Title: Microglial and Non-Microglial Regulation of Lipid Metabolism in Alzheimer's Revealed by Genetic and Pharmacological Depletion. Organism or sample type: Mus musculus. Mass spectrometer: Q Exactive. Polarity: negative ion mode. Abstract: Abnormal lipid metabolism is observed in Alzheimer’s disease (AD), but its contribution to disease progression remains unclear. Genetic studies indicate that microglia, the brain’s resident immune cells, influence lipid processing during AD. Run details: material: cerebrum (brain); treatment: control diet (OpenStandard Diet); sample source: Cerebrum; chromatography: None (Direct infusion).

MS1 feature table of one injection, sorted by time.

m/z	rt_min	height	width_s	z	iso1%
871.947	1.95	1.4e4	6	-	-
749.434	1.95	1.3e4	7	-	-
593.179	1.95	1.3e4	5	-	-
714.497	1.95	1.2e4	4	-	-
852.954	1.95	1.1e4	3	-	-
740.441	1.95	9.9e3	4	-	-
591.182	1.96	3.0e4	4	-	-
565.437	1.96	2.5e4	9	-	-
728.558	1.96	2.4e4	5	-	-
700.525	1.96	2.2e4	17	-	-
618.358	1.96	2.2e4	10	-	-
763.000	1.96	2.1e4	5	-	-
615.373	1.96	2.0e4	4	-	-
600.511	1.96	2.0e4	6	-	-
662.385	1.96	2.0e4	3	-	-
808.568	1.96	1.7e4	9	-	-
722.451	1.96	1.5e4	4	-	-
711.476	1.96	1.5e4	4	-	-
679.358	1.96	1.5e4	5	-	-
712.484	1.96	1.5e4	15	-	-
681.471	1.96	1.4e4	4	-	-
588.506	1.96	1.4e4	11	-	-
765.525	1.96	1.4e4	13	-	-
730.545	1.96	1.4e4	7	-	-
649.407	1.96	1.3e4	4	-	-
844.945	1.96	1.3e4	28	-	-
719.467	1.96	9.6e3	10	-	-
639.461	1.97	1.5e4	9	-	-
604.965	1.97	1.1e4	12	-	-
775.933	1.97	1.0e4	8	-	-
690.943	1.98	2.5e4	12	-	-
678.463	1.98	2.4e4	14	-	-
784.985	1.98	2.0e4	4	2	79
607.471	1.98	1.9e4	9	-	-
686.855	1.98	1.9e4	5	-	-
834.562	1.98	1.7e4	3	-	-
958.919	1.98	1.6e4	20	-	-
777.562	1.98	1.5e4	4	-	-
604.324	1.98	1.5e4	4	-	-
664.346	1.98	1.5e4	5	-	-
831.536	1.98	1.4e4	3	-	-
571.109	1.98	1.4e4	7	-	-
911.559	1.98	1.4e4	16	-	-
720.954	1.98	1.3e4	6	-	-
685.515	1.98	1.3e4	9	-	-
641.946	1.98	1.3e4	5	-	-
775.530	1.98	1.1e4	6	-	-
587.379	1.98	1.0e4	10	-	-
616.360	1.98	8.7e3	4	-	-
673.415	1.98	8.6e3	4	-	-
773.491	1.99	3.5e4	8	-	-
728.009	1.99	3.0e4	9	-	-
584.950	1.99	3.0e4	5	-	-
758.969	1.99	2.6e4	7	-	-
676.947	1.99	2.6e4	12	-	-
620.919	1.99	2.6e4	6	-	-
746.486	1.99	2.4e4	10	-	-
631.371	1.99	2.4e4	10	-	-
556.965	1.99	2.0e4	6	-	-
675.940	1.99	2.0e4	13	-	-
920.940	1.99	1.8e4	13	-	-
625.942	1.99	1.7e4	5	-	-
787.566	1.99	1.7e4	4	-	-
674.396	1.99	1.6e4	23	-	-
573.274	1.99	1.5e4	3	-	-
606.961	1.99	1.5e4	7	-	-
558.337	1.99	1.4e4	5	-	-
759.938	1.99	1.3e4	8	-	-
617.389	1.99	1.2e4	4	-	-
796.542	1.99	1.2e4	5	-	-
917.853	1.99	1.1e4	5	-	-
653.383	2.00	1.7e4	4	-	-
710.372	2.00	8.7e3	3	-	-
725.936	2.01	1.8e4	10	-	-
825.930	2.01	1.3e4	4	-	-
795.442	2.01	1.1e4	7	-	-
812.540	2.04	3.0e4	3	-	-
712.986	2.04	1.5e4	4	-	-
859.471	2.04	7.8e3	4	-	-
670.957	2.04	7.7e3	7	-	-
617.945	2.06	2.1e4	6	-	-
844.605	2.06	1.9e4	12	-	-
588.506	2.06	1.1e4	5	-	-
788.525	2.08	2.9e4	3	-	-
778.573	2.08	2.6e4	4	-	-
695.462	2.08	2.4e4	3	-	-
874.605	2.08	2.0e4	4	-	-
861.593	2.08	1.9e4	5	-	-
876.585	2.08	1.5e4	4	-	-
796.542	2.08	1.5e4	5	-	-
729.561	2.08	1.3e4	3	-	-
830.590	2.08	1.3e4	5	-	-
759.535	2.08	1.2e4	6	-	-
666.442	2.08	1.2e4	9	-	-
917.487	2.08	1.2e4	4	-	-
835.585	2.09	1.5e4	16	-	-
659.401	2.09	9.8e3	5	-	-
820.948	2.09	9.3e3	7	-	-
828.459	2.10	2.8e4	7	-	-
631.404	2.10	1.8e4	7	-	-
